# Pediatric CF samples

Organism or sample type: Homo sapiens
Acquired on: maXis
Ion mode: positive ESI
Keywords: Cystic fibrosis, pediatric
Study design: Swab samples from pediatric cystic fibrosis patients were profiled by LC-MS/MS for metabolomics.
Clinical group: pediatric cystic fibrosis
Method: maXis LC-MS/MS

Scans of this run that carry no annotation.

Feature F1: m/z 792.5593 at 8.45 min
MZ 776.535 INT 22 / MZ 775.539 INT 50 / MZ 379.276 INT 8 / MZ 339.317 INT 16 / MZ 337.105 INT 16 / MZ 309.277 INT 11
MZ 307.260 INT 8 / MZ 273.240 INT 10 / MZ 229.212 INT 11 / MZ 221.137 INT 8 / MZ 184.070 INT 100 / MZ 177.108 INT 13
MZ 133.084 INT 14 / MZ 89.056 INT 10

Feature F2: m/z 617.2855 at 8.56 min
MZ 615.444 INT 43 / MZ 614.410 INT 28 / MZ 599.431 INT 27 / MZ 561.236 INT 100 / MZ 487.172 INT 42 / MZ 431.100 INT 20
MZ 401.283 INT 20 / MZ 375.042 INT 20 / MZ 339.219 INT 19 / MZ 335.168 INT 20 / MZ 333.098 INT 18 / MZ 269.134 INT 41
MZ 169.019 INT 21 / MZ 124.994 INT 52

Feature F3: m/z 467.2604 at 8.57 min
MZ 467.259 INT 100 / MZ 465.333 INT 13 / MZ 465.305 INT 11 / MZ 411.196 INT 21 / MZ 367.206 INT 18 / MZ 365.189 INT 20
MZ 285.262 INT 11 / MZ 205.020 INT 16 / MZ 200.157 INT 12 / MZ 199.147 INT 13 / MZ 195.064 INT 11 / MZ 151.100 INT 10
MZ 149.123 INT 13 / MZ 135.124 INT 9

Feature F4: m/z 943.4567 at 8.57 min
MZ 940.638 INT 3 / MZ 661.517 INT 2 / MZ 660.513 INT 2 / MZ 659.509 INT 4 / MZ 603.309 INT 7 / MZ 602.313 INT 34
MZ 601.306 INT 100 / MZ 485.391 INT 3 / MZ 484.383 INT 9 / MZ 483.377 INT 32 / MZ 482.281 INT 9 / MZ 481.273 INT 39
MZ 307.256 INT 4 / MZ 133.082 INT 6

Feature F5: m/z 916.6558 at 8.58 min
MZ 916.653 INT 23 / MZ 914.580 INT 4 / MZ 899.626 INT 5 / MZ 603.320 INT 7 / MZ 602.311 INT 29 / MZ 601.308 INT 100
MZ 483.378 INT 3 / MZ 441.350 INT 4 / MZ 353.300 INT 5 / MZ 310.280 INT 20 / MZ 309.276 INT 82 / MZ 221.138 INT 3
MZ 177.108 INT 9 / MZ 133.081 INT 9

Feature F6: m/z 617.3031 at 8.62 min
MZ 617.303 INT 100 / MZ 615.416 INT 9 / MZ 561.239 INT 18 / MZ 543.228 INT 11 / MZ 487.168 INT 11 / MZ 389.169 INT 18
MZ 333.104 INT 10 / MZ 331.089 INT 11 / MZ 315.093 INT 68 / MZ 275.024 INT 12 / MZ 269.131 INT 43 / MZ 259.032 INT 16
MZ 179.062 INT 14 / MZ 177.026 INT 8

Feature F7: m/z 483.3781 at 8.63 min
MZ 483.378 INT 100 / MZ 481.361 INT 13 / MZ 481.275 INT 18 / MZ 464.315 INT 4 / MZ 425.212 INT 4 / MZ 425.181 INT 3
MZ 337.099 INT 3 / MZ 312.317 INT 3 / MZ 245.237 INT 3 / MZ 208.018 INT 3 / MZ 163.068 INT 3 / MZ 125.052 INT 3
MZ 94.061 INT 3 / MZ 85.094 INT 3

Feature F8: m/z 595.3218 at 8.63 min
MZ 449.190 INT 10 / MZ 393.132 INT 7 / MZ 375.118 INT 9 / MZ 319.054 INT 25 / MZ 281.003 INT 8 / MZ 262.992 INT 100
MZ 244.981 INT 15 / MZ 237.050 INT 18 / MZ 234.998 INT 27 / MZ 219.004 INT 7 / MZ 198.996 INT 14 / MZ 180.986 INT 74
MZ 162.975 INT 10 / MZ 152.990 INT 11

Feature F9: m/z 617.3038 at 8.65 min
MZ 617.303 INT 100 / MZ 615.444 INT 7 / MZ 561.238 INT 12 / MZ 515.234 INT 7 / MZ 389.168 INT 18 / MZ 333.104 INT 9
MZ 331.089 INT 15 / MZ 316.095 INT 7 / MZ 315.094 INT 52 / MZ 275.025 INT 7 / MZ 269.132 INT 39 / MZ 259.030 INT 28
MZ 179.065 INT 23 / MZ 167.065 INT 12

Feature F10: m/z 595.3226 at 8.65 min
MZ 593.330 INT 13 / MZ 449.184 INT 11 / MZ 375.124 INT 11 / MZ 337.201 INT 9 / MZ 319.054 INT 19 / MZ 262.992 INT 70
MZ 244.984 INT 14 / MZ 237.049 INT 17 / MZ 234.999 INT 24 / MZ 198.994 INT 17 / MZ 180.985 INT 100 / MZ 162.978 INT 17
MZ 133.083 INT 9 / MZ 99.002 INT 14

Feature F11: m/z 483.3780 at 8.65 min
MZ 483.378 INT 100 / MZ 481.368 INT 18 / MZ 481.274 INT 26 / MZ 463.327 INT 9 / MZ 425.210 INT 8 / MZ 340.258 INT 7
MZ 337.102 INT 8 / MZ 331.219 INT 10 / MZ 224.035 INT 7 / MZ 175.140 INT 7 / MZ 165.084 INT 7 / MZ 133.095 INT 8
MZ 123.007 INT 7 / MZ 93.069 INT 8

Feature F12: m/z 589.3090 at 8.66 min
MZ 589.313 INT 32 / MZ 587.448 INT 13 / MZ 587.415 INT 15 / MZ 411.354 INT 11 / MZ 397.223 INT 23 / MZ 379.207 INT 23
MZ 323.142 INT 12 / MZ 265.115 INT 24 / MZ 246.106 INT 12 / MZ 210.058 INT 15 / MZ 209.053 INT 100 / MZ 181.059 INT 15
MZ 171.025 INT 11 / MZ 163.047 INT 10

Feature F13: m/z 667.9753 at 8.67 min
MZ 666.437 INT 52 / MZ 665.436 INT 100 / MZ 447.298 INT 24 / MZ 407.304 INT 23 / MZ 366.139 INT 20 / MZ 365.134 INT 69
MZ 325.196 INT 43 / MZ 291.214 INT 32 / MZ 283.260 INT 30 / MZ 244.160 INT 22 / MZ 233.172 INT 76 / MZ 175.128 INT 82
MZ 157.118 INT 25 / MZ 117.087 INT 56

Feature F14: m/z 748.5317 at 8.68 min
MZ 745.516 INT 7 / MZ 745.459 INT 8 / MZ 732.515 INT 6 / MZ 731.504 INT 16 / MZ 605.543 INT 5 / MZ 435.212 INT 13
MZ 337.103 INT 7 / MZ 309.280 INT 5 / MZ 307.265 INT 5 / MZ 227.198 INT 6 / MZ 185.072 INT 8 / MZ 184.071 INT 100
MZ 177.106 INT 5 / MZ 89.055 INT 4

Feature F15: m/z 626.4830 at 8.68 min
MZ 397.360 INT 2 / MZ 345.208 INT 3 / MZ 326.204 INT 3 / MZ 325.198 INT 23 / MZ 309.280 INT 2 / MZ 285.264 INT 3
MZ 284.263 INT 25 / MZ 283.260 INT 100 / MZ 217.082 INT 2 / MZ 177.105 INT 3 / MZ 173.111 INT 3 / MZ 133.082 INT 8
MZ 89.056 INT 5 / MZ 85.098 INT 3

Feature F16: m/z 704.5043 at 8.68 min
MZ 701.439 INT 14 / MZ 688.486 INT 8 / MZ 687.483 INT 13 / MZ 561.520 INT 7 / MZ 366.139 INT 13 / MZ 365.135 INT 62
MZ 339.285 INT 30 / MZ 337.103 INT 11 / MZ 309.278 INT 7 / MZ 185.075 INT 7 / MZ 184.069 INT 100 / MZ 177.107 INT 9
MZ 133.081 INT 13 / MZ 89.056 INT 8

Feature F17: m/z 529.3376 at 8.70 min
MZ 325.124 INT 8 / MZ 279.119 INT 15 / MZ 269.060 INT 16 / MZ 251.051 INT 93 / MZ 241.067 INT 21 / MZ 233.041 INT 13
MZ 224.061 INT 9 / MZ 223.057 INT 100 / MZ 205.048 INT 29 / MZ 197.078 INT 7 / MZ 195.062 INT 14 / MZ 179.067 INT 23
MZ 177.051 INT 40 / MZ 151.071 INT 13

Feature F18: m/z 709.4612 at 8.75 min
MZ 709.465 INT 67 / MZ 707.489 INT 12 / MZ 706.541 INT 12 / MZ 366.139 INT 19 / MZ 365.131 INT 92 / MZ 357.257 INT 18
MZ 309.279 INT 14 / MZ 227.196 INT 8 / MZ 221.136 INT 7 / MZ 185.075 INT 8 / MZ 184.070 INT 100 / MZ 177.109 INT 9
MZ 133.082 INT 8 / MZ 89.058 INT 9

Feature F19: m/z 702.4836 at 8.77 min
MZ 702.482 INT 100 / MZ 699.433 INT 5 / MZ 687.478 INT 11 / MZ 561.521 INT 5 / MZ 365.139 INT 6 / MZ 340.290 INT 6
MZ 339.288 INT 25 / MZ 337.104 INT 8 / MZ 311.285 INT 7 / MZ 310.281 INT 8 / MZ 265.250 INT 5 / MZ 227.199 INT 6
MZ 184.069 INT 31 / MZ 135.113 INT 5

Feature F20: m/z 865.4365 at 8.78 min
MZ 863.595 INT 4 / MZ 863.511 INT 7 / MZ 862.547 INT 5 / MZ 553.328 INT 4 / MZ 552.323 INT 27 / MZ 551.317 INT 100
MZ 457.379 INT 4 / MZ 393.202 INT 4 / MZ 309.278 INT 7 / MZ 307.264 INT 10 / MZ 227.197 INT 11 / MZ 184.072 INT 5
MZ 177.108 INT 7 / MZ 133.080 INT 5

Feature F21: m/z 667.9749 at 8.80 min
MZ 666.437 INT 25 / MZ 665.434 INT 100 / MZ 445.267 INT 12 / MZ 366.142 INT 13 / MZ 365.134 INT 41 / MZ 325.201 INT 14
MZ 289.199 INT 12 / MZ 233.173 INT 19 / MZ 185.110 INT 12 / MZ 177.111 INT 19 / MZ 175.132 INT 22 / MZ 133.083 INT 10
MZ 117.089 INT 15 / MZ 115.068 INT 26

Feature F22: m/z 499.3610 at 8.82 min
MZ 499.363 INT 100 / MZ 497.374 INT 7 / MZ 420.297 INT 4 / MZ 406.312 INT 3 / MZ 255.044 INT 4 / MZ 245.150 INT 5
MZ 193.078 INT 3 / MZ 183.135 INT 4 / MZ 167.086 INT 4 / MZ 165.992 INT 4 / MZ 165.093 INT 4 / MZ 146.117 INT 3
MZ 135.113 INT 4 / MZ 118.046 INT 3

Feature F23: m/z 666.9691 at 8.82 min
MZ 665.432 INT 100 / MZ 365.134 INT 47 / MZ 326.198 INT 9 / MZ 325.197 INT 23 / MZ 311.291 INT 11 / MZ 309.276 INT 12
MZ 289.197 INT 10 / MZ 283.266 INT 9 / MZ 232.159 INT 9 / MZ 231.156 INT 15 / MZ 185.113 INT 15 / MZ 175.130 INT 12
MZ 117.086 INT 8 / MZ 115.069 INT 38

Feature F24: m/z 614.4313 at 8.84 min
MZ 614.430 INT 100 / MZ 331.168 INT 2 / MZ 319.182 INT 1 / MZ 317.181 INT 2 / MZ 310.279 INT 2 / MZ 255.111 INT 1
MZ 193.014 INT 1 / MZ 185.003 INT 1 / MZ 161.131 INT 1 / MZ 149.059 INT 2 / MZ 133.097 INT 4 / MZ 119.084 INT 1
MZ 102.060 INT 1 / MZ 89.053 INT 2

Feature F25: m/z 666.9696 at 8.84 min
MZ 665.435 INT 100 / MZ 663.371 INT 7 / MZ 366.139 INT 11 / MZ 365.133 INT 35 / MZ 347.242 INT 9 / MZ 338.110 INT 10
MZ 337.102 INT 27 / MZ 325.198 INT 24 / MZ 311.292 INT 28 / MZ 233.175 INT 7 / MZ 231.152 INT 7 / MZ 173.113 INT 7
MZ 133.082 INT 7 / MZ 115.071 INT 22

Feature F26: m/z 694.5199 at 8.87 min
MZ 692.546 INT 24 / MZ 691.505 INT 39 / MZ 552.534 INT 32 / MZ 365.133 INT 22 / MZ 310.279 INT 18 / MZ 309.276 INT 100
MZ 307.262 INT 49 / MZ 291.212 INT 19 / MZ 233.171 INT 49 / MZ 227.198 INT 26 / MZ 184.072 INT 30 / MZ 175.129 INT 73
MZ 117.085 INT 32 / MZ 115.072 INT 18

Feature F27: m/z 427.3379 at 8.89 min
MZ 427.336 INT 100 / MZ 425.316 INT 9 / MZ 337.275 INT 12 / MZ 253.192 INT 9 / MZ 175.108 INT 9 / MZ 147.111 INT 11
MZ 135.111 INT 12 / MZ 133.092 INT 10 / MZ 131.068 INT 36 / MZ 121.098 INT 13 / MZ 121.061 INT 9 / MZ 120.077 INT 29
MZ 107.083 INT 14 / MZ 95.081 INT 18

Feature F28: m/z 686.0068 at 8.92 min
MZ 683.436 INT 28 / MZ 425.313 INT 25 / MZ 367.064 INT 41 / MZ 349.055 INT 37 / MZ 307.258 INT 87 / MZ 243.149 INT 24
MZ 233.171 INT 50 / MZ 228.201 INT 29 / MZ 227.197 INT 100 / MZ 177.109 INT 34 / MZ 175.131 INT 44 / MZ 133.083 INT 40
MZ 117.087 INT 85 / MZ 115.073 INT 64

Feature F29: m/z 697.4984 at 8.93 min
MZ 553.264 INT 26 / MZ 505.344 INT 28 / MZ 479.189 INT 45 / MZ 447.292 INT 19 / MZ 423.129 INT 72 / MZ 367.066 INT 41
MZ 349.059 INT 28 / MZ 307.260 INT 25 / MZ 291.218 INT 47 / MZ 233.172 INT 65 / MZ 215.141 INT 21 / MZ 186.124 INT 19
MZ 175.129 INT 100 / MZ 117.087 INT 47

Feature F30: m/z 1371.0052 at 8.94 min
MZ 1371.019 INT 100 / MZ 805.561 INT 8 / MZ 711.321 INT 8 / MZ 695.999 INT 9 / MZ 624.991 INT 9 / MZ 523.378 INT 9
MZ 349.251 INT 17 / MZ 291.217 INT 25 / MZ 234.172 INT 8 / MZ 233.171 INT 14 / MZ 175.131 INT 51 / MZ 168.089 INT 7
MZ 117.088 INT 25 / MZ 115.070 INT 10

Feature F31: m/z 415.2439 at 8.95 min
MZ 415.238 INT 100 / MZ 413.300 INT 9 / MZ 309.220 INT 9 / MZ 173.124 INT 12 / MZ 163.067 INT 8 / MZ 151.072 INT 9
MZ 146.096 INT 10 / MZ 135.075 INT 13 / MZ 132.089 INT 8 / MZ 121.098 INT 9 / MZ 119.082 INT 12 / MZ 108.086 INT 11
MZ 96.082 INT 8 / MZ 93.065 INT 9

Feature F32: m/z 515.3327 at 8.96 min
MZ 515.334 INT 100 / MZ 513.350 INT 6 / MZ 512.393 INT 4 / MZ 495.333 INT 5 / MZ 257.064 INT 5 / MZ 243.204 INT 4
MZ 239.058 INT 7 / MZ 216.099 INT 4 / MZ 193.048 INT 10 / MZ 189.162 INT 4 / MZ 175.148 INT 9 / MZ 167.064 INT 9
MZ 165.054 INT 4 / MZ 133.082 INT 6

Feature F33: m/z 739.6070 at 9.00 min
MZ 737.512 INT 3 / MZ 737.457 INT 4 / MZ 737.362 INT 3 / MZ 382.301 INT 20 / MZ 381.296 INT 100 / MZ 379.305 INT 2
MZ 378.303 INT 2 / MZ 309.281 INT 4 / MZ 185.076 INT 3 / MZ 184.071 INT 39 / MZ 177.105 INT 3 / MZ 165.088 INT 2
MZ 109.060 INT 3 / MZ 86.091 INT 3

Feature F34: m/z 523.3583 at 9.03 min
MZ 523.355 INT 100 / MZ 521.340 INT 14 / MZ 521.298 INT 14 / MZ 313.270 INT 11 / MZ 310.278 INT 12 / MZ 309.278 INT 30
MZ 269.180 INT 8 / MZ 267.123 INT 16 / MZ 231.062 INT 11 / MZ 191.065 INT 9 / MZ 184.074 INT 14 / MZ 133.098 INT 9
MZ 127.102 INT 10 / MZ 121.102 INT 14

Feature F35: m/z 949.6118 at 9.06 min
MZ 947.665 INT 16 / MZ 947.613 INT 19 / MZ 946.702 INT 18 / MZ 946.667 INT 16 / MZ 524.360 INT 16 / MZ 365.340 INT 14
MZ 359.275 INT 14 / MZ 309.274 INT 14 / MZ 307.258 INT 96 / MZ 243.160 INT 16 / MZ 228.206 INT 20 / MZ 227.197 INT 100
MZ 177.108 INT 18 / MZ 133.082 INT 73

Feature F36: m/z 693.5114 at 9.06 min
MZ 691.504 INT 38 / MZ 691.366 INT 34 / MZ 690.504 INT 21 / MZ 552.532 INT 18 / MZ 505.353 INT 15 / MZ 337.101 INT 43
MZ 309.277 INT 19 / MZ 307.262 INT 27 / MZ 233.170 INT 17 / MZ 185.112 INT 16 / MZ 184.070 INT 100 / MZ 175.130 INT 13
MZ 117.085 INT 14 / MZ 115.071 INT 38

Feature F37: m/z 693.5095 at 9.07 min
MZ 691.511 INT 66 / MZ 691.432 INT 40 / MZ 691.367 INT 21 / MZ 690.517 INT 16 / MZ 338.101 INT 24 / MZ 337.103 INT 100
MZ 309.281 INT 15 / MZ 289.197 INT 16 / MZ 184.070 INT 75 / MZ 175.132 INT 15 / MZ 133.081 INT 21 / MZ 117.088 INT 14
MZ 115.071 INT 36 / MZ 89.054 INT 12

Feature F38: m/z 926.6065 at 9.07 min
MZ 924.695 INT 26 / MZ 924.602 INT 15 / MZ 924.026 INT 27 / MZ 923.604 INT 18 / MZ 923.007 INT 65 / MZ 922.011 INT 28
MZ 571.392 INT 64 / MZ 415.249 INT 15 / MZ 381.296 INT 39 / MZ 327.193 INT 18 / MZ 309.274 INT 30 / MZ 308.265 INT 27
MZ 307.258 INT 100 / MZ 227.199 INT 83

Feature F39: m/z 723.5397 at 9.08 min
MZ 721.592 INT 11 / MZ 721.495 INT 12 / MZ 721.375 INT 100 / MZ 720.594 INT 14 / MZ 407.296 INT 12 / MZ 365.133 INT 29
MZ 307.261 INT 24 / MZ 291.211 INT 15 / MZ 233.170 INT 26 / MZ 227.196 INT 28 / MZ 184.069 INT 82 / MZ 175.129 INT 22
MZ 133.082 INT 29 / MZ 117.086 INT 32

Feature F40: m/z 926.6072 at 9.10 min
MZ 924.766 INT 24 / MZ 924.681 INT 26 / MZ 924.011 INT 22 / MZ 923.004 INT 61 / MZ 922.003 INT 36 / MZ 572.394 INT 20
MZ 571.391 INT 100 / MZ 381.295 INT 73 / MZ 309.275 INT 43 / MZ 308.269 INT 25 / MZ 307.260 INT 98 / MZ 228.197 INT 21
MZ 227.197 INT 95 / MZ 133.083 INT 38

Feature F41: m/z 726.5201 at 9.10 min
MZ 723.380 INT 20 / MZ 365.133 INT 26 / MZ 339.285 INT 30 / MZ 308.263 INT 22 / MZ 307.261 INT 61 / MZ 291.211 INT 20
MZ 233.171 INT 50 / MZ 228.200 INT 27 / MZ 227.198 INT 100 / MZ 186.119 INT 35 / MZ 177.109 INT 29 / MZ 175.129 INT 43
MZ 133.082 INT 30 / MZ 117.088 INT 46

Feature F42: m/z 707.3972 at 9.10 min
MZ 707.395 INT 100 / MZ 705.438 INT 11 / MZ 705.378 INT 56 / MZ 651.339 INT 10 / MZ 365.132 INT 35 / MZ 352.069 INT 7
MZ 340.292 INT 7 / MZ 337.105 INT 17 / MZ 335.014 INT 11 / MZ 317.004 INT 16 / MZ 309.276 INT 11 / MZ 195.121 INT 6
MZ 185.073 INT 7 / MZ 184.070 INT 53

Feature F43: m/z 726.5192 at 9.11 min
MZ 389.251 INT 24 / MZ 349.256 INT 15 / MZ 339.284 INT 19 / MZ 309.272 INT 16 / MZ 307.259 INT 60 / MZ 291.211 INT 25
MZ 233.170 INT 45 / MZ 227.197 INT 100 / MZ 215.141 INT 18 / MZ 177.109 INT 30 / MZ 175.130 INT 51 / MZ 157.118 INT 23
MZ 133.082 INT 35 / MZ 117.088 INT 37

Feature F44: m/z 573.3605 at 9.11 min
MZ 571.401 INT 11 / MZ 571.340 INT 5 / MZ 337.105 INT 6 / MZ 258.028 INT 5 / MZ 257.025 INT 100 / MZ 240.021 INT 7
MZ 239.015 INT 19 / MZ 212.023 INT 5 / MZ 211.022 INT 25 / MZ 193.009 INT 12 / MZ 183.024 INT 21 / MZ 167.029 INT 5
MZ 165.014 INT 9 / MZ 109.104 INT 5

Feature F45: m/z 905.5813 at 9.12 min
MZ 903.650 INT 12 / MZ 903.535 INT 10 / MZ 902.649 INT 12 / MZ 627.532 INT 11 / MZ 595.340 INT 72 / MZ 381.294 INT 34
MZ 341.223 INT 12 / MZ 309.273 INT 13 / MZ 308.264 INT 23 / MZ 307.259 INT 83 / MZ 228.201 INT 24 / MZ 227.199 INT 100
MZ 177.111 INT 15 / MZ 133.082 INT 23

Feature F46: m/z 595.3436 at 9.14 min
MZ 595.343 INT 100 / MZ 593.329 INT 1 / MZ 541.290 INT 1 / MZ 540.283 INT 5 / MZ 539.281 INT 15 / MZ 521.271 INT 1
MZ 493.272 INT 1 / MZ 483.216 INT 3 / MZ 466.214 INT 1 / MZ 465.208 INT 5 / MZ 409.147 INT 1 / MZ 259.032 INT 1
MZ 258.031 INT 2 / MZ 257.028 INT 2

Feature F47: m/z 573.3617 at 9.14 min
MZ 365.131 INT 3 / MZ 337.102 INT 4 / MZ 275.037 INT 3 / MZ 258.028 INT 10 / MZ 257.026 INT 100 / MZ 243.009 INT 5
MZ 239.017 INT 18 / MZ 211.022 INT 24 / MZ 184.027 INT 3 / MZ 183.025 INT 14 / MZ 171.025 INT 18 / MZ 167.030 INT 5
MZ 165.014 INT 12 / MZ 139.035 INT 3

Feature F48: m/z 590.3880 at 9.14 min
MZ 313.089 INT 6 / MZ 275.036 INT 4 / MZ 259.034 INT 2 / MZ 258.029 INT 11 / MZ 257.026 INT 100 / MZ 240.020 INT 2
MZ 239.015 INT 15 / MZ 211.021 INT 13 / MZ 183.026 INT 9 / MZ 167.030 INT 4 / MZ 165.014 INT 5

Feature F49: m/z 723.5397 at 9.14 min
MZ 721.378 INT 62 / MZ 447.289 INT 30 / MZ 407.297 INT 28 / MZ 367.264 INT 21 / MZ 349.257 INT 31 / MZ 307.256 INT 29
MZ 291.214 INT 44 / MZ 233.172 INT 93 / MZ 227.197 INT 48 / MZ 186.120 INT 27 / MZ 184.070 INT 53 / MZ 175.129 INT 100
MZ 117.087 INT 65 / MZ 115.071 INT 27

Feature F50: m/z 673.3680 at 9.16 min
MZ 673.367 INT 100 / MZ 671.480 INT 9 / MZ 617.303 INT 11 / MZ 599.292 INT 4 / MZ 543.231 INT 10 / MZ 499.242 INT 4
MZ 487.167 INT 5 / MZ 443.175 INT 4 / MZ 408.204 INT 9 / MZ 407.201 INT 59 / MZ 305.064 INT 5 / MZ 280.127 INT 6
MZ 279.119 INT 19 / MZ 251.121 INT 5

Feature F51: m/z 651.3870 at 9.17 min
MZ 651.388 INT 5 / MZ 409.123 INT 7 / MZ 353.061 INT 10 / MZ 338.105 INT 9 / MZ 337.103 INT 47 / MZ 335.052 INT 21
MZ 296.997 INT 16 / MZ 279.989 INT 9 / MZ 278.987 INT 100 / MZ 263.062 INT 5 / MZ 260.978 INT 7 / MZ 250.993 INT 10
MZ 232.981 INT 16 / MZ 207.003 INT 23

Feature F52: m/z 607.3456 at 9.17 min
MZ 607.344 INT 100 / MZ 605.379 INT 9 / MZ 605.322 INT 17 / MZ 553.262 INT 8 / MZ 552.282 INT 5 / MZ 551.279 INT 24
MZ 497.202 INT 4 / MZ 477.209 INT 4 / MZ 441.131 INT 4 / MZ 365.140 INT 5 / MZ 271.003 INT 7 / MZ 255.230 INT 5
MZ 206.013 INT 5 / MZ 153.018 INT 5

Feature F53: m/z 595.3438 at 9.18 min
MZ 595.344 INT 79 / MZ 593.468 INT 4 / MZ 593.412 INT 3 / MZ 593.328 INT 100 / MZ 539.282 INT 16 / MZ 538.264 INT 11
MZ 537.263 INT 28 / MZ 519.265 INT 4 / MZ 491.257 INT 3 / MZ 481.195 INT 6 / MZ 463.199 INT 6 / MZ 407.126 INT 6
MZ 223.167 INT 4 / MZ 95.084 INT 3

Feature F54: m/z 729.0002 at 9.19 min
MZ 729.001 INT 100 / MZ 726.495 INT 20 / MZ 726.017 INT 22 / MZ 679.462 INT 17 / MZ 621.412 INT 17 / MZ 505.329 INT 24
MZ 447.296 INT 29 / MZ 389.249 INT 27 / MZ 291.213 INT 20 / MZ 244.161 INT 23 / MZ 233.173 INT 41 / MZ 184.071 INT 36
MZ 175.130 INT 21 / MZ 117.087 INT 42

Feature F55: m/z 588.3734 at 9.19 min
MZ 311.071 INT 12 / MZ 265.068 INT 17 / MZ 257.026 INT 100 / MZ 256.014 INT 10 / MZ 255.013 INT 77 / MZ 239.015 INT 11
MZ 238.011 INT 10 / MZ 237.000 INT 60 / MZ 227.014 INT 25 / MZ 223.019 INT 10 / MZ 211.023 INT 15 / MZ 209.004 INT 78
MZ 190.996 INT 15 / MZ 181.010 INT 12

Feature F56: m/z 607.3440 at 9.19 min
MZ 607.344 INT 100 / MZ 605.327 INT 23 / MZ 552.279 INT 8 / MZ 551.281 INT 28 / MZ 550.265 INT 11 / MZ 549.268 INT 19
MZ 433.210 INT 6 / MZ 277.216 INT 7 / MZ 271.039 INT 6 / MZ 261.050 INT 6 / MZ 223.020 INT 9 / MZ 153.017 INT 6
MZ 125.093 INT 8 / MZ 79.049 INT 7

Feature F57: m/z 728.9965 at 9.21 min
MZ 728.995 INT 100 / MZ 726.027 INT 26 / MZ 679.463 INT 24 / MZ 505.330 INT 27 / MZ 447.293 INT 25 / MZ 339.286 INT 37
MZ 291.212 INT 23 / MZ 273.181 INT 29 / MZ 233.172 INT 36 / MZ 215.144 INT 22 / MZ 186.118 INT 36 / MZ 184.071 INT 47
MZ 157.104 INT 25 / MZ 117.087 INT 27

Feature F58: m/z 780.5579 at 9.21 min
MZ 780.548 INT 43 / MZ 778.407 INT 11 / MZ 723.491 INT 11 / MZ 722.479 INT 11 / MZ 721.478 INT 27 / MZ 597.488 INT 17
MZ 575.508 INT 13 / MZ 463.244 INT 22 / MZ 387.282 INT 10 / MZ 365.140 INT 11 / MZ 337.101 INT 17 / MZ 309.275 INT 14
MZ 184.070 INT 100 / MZ 146.977 INT 39

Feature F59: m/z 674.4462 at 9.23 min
MZ 671.480 INT 29 / MZ 435.199 INT 41 / MZ 407.201 INT 47 / MZ 380.139 INT 20 / MZ 379.140 INT 50 / MZ 351.145 INT 14
MZ 333.132 INT 23 / MZ 324.080 INT 27 / MZ 323.075 INT 96 / MZ 306.071 INT 16 / MZ 305.063 INT 100 / MZ 279.121 INT 25
MZ 277.068 INT 46 / MZ 227.196 INT 21

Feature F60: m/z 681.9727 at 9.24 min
MZ 680.405 INT 64 / MZ 679.400 INT 100 / MZ 401.217 INT 8 / MZ 366.134 INT 6 / MZ 365.136 INT 19 / MZ 345.154 INT 10
MZ 337.099 INT 9 / MZ 327.140 INT 5 / MZ 271.076 INT 7 / MZ 243.084 INT 3 / MZ 233.028 INT 4 / MZ 229.139 INT 3
MZ 215.012 INT 9 / MZ 87.041 INT 3
